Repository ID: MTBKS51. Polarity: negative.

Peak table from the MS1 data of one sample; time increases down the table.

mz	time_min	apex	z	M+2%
162.987	0.06	1.2e1	-	-
156.891	0.07	3.0e0	-	-
430.775	0.08	3.0e0	-	-
105.940	0.08	2.0e0	-	-
146.940	0.08	2.1e1	-	-
429.788	0.10	5.1e0	-	-
103.919	0.12	1.4e1	-	-
183.019	0.14	1.2e1	-	-
118.991	0.14	1.1e1	-	-
102.952	0.14	2.6e1	-	-
178.982	0.14	1.5e1	-	-
352.850	0.14	8.0e0	-	-
162.893	0.15	1.3e1	-	-
160.898	0.15	1.1e1	-	-
270.862	0.16	5.1e0	-	-
180.973	0.17	5.1e0	-	-
173.874	0.18	2.1e1	-	-
145.932	0.18	1.8e1	-	-
136.907	0.18	7.1e0	-	-
162.981	0.19	1.6e1	-	-
129.883	0.19	3.0e0	-	-
118.995	0.21	1.3e1	-	-
162.895	0.21	1.2e1	-	-
217.858	0.21	9.1e0	-	-
153.908	0.21	3.0e0	-	-
190.922	0.22	1.7e1	-	-
178.981	0.22	1.6e1	-	-
160.892	0.23	1.0e1	-	-
214.826	0.24	2.0e0	-	-
427.791	0.25	4.1e0	-	-
261.889	0.25	2.0e0	-	-
116.925	0.26	1.1e1	-	-
145.938	0.26	8.1e0	-	-
129.880	0.27	3.0e0	-	-
162.891	0.28	1.0e1	-	-
158.892	0.29	5.1e0	-	-
134.989	0.30	1.7e1	-	-
150.922	0.30	6.1e0	-	-
103.919	0.30	1.1e1	-	-
180.900	0.30	7.9e0	-	-
134.865	0.30	3.0e0	-	-
499.747	0.31	2.0e0	-	-
102.952	0.32	2.5e1	-	-
159.894	0.33	6.1e0	-	-
174.881	0.33	6.1e0	-	-
112.988	0.33	4.1e0	-	-
190.929	0.35	1.7e1	-	-
105.940	0.35	5.1e0	-	-
182.894	0.35	4.1e0	-	-
129.886	0.36	4.1e0	-	-
162.986	0.36	1.9e1	-	-
162.889	0.36	1.1e1	-	-
136.910	0.36	9.1e0	-	-
262.858	0.36	8.1e0	-	-
176.842	0.36	3.0e0	-	-
268.825	0.36	2.0e0	-	-
615.684	0.38	4.1e0	-	-
100.934	0.42	4.1e0	-	-
100.934	0.44	4.1e0	-	-
178.979	0.47	1.4e1	-	-
180.901	0.47	7.1e0	-	-
190.876	0.47	4.4e0	-	-
129.933	0.47	4.1e0	-	-
428.773	0.48	3.0e0	-	-
146.935	0.49	1.7e1	-	-
115.918	0.49	6.1e0	-	-
156.896	0.49	4.3e0	-	-
100.938	0.50	6.1e0	-	-
151.927	0.50	5.8e0	-	-
181.915	0.50	3.0e0	-	-
195.901	0.50	2.0e0	-	-
105.937	0.51	4.1e0	-	-
229.020	0.51	4.1e0	-	-
116.931	0.52	1.9e1	-	-
146.894	0.52	6.8e0	-	-
101.948	0.52	4.1e0	-	-
190.925	0.53	1.4e1	-	-
183.019	0.53	1.3e1	-	-
118.993	0.53	9.1e0	-	-
105.937	0.55	4.1e0	-	-
123.904	0.55	3.0e0	-	-
134.987	0.56	1.3e1	-	-
101.939	0.56	5.1e0	-	-
159.900	0.57	6.1e0	-	-
221.841	0.59	2.0e0	-	-
176.845	0.60	4.1e0	-	-
210.945	0.61	9.1e0	-	-
138.906	0.61	4.1e0	-	-
217.863	0.62	8.1e0	-	-
147.901	0.62	4.1e0	-	-
115.916	0.63	6.1e0	-	-
147.891	0.63	3.0e0	-	-
151.924	0.63	5.1e0	-	-
102.948	0.64	2.4e1	-	-
162.981	0.65	2.9e1	-	-
206.971	0.66	3.7e1	-	-
134.988	0.66	1.4e1	-	-
103.921	0.66	1.3e1	-	-
160.894	0.66	8.1e0	-	-
657.835	0.70	2.7e1	-	-
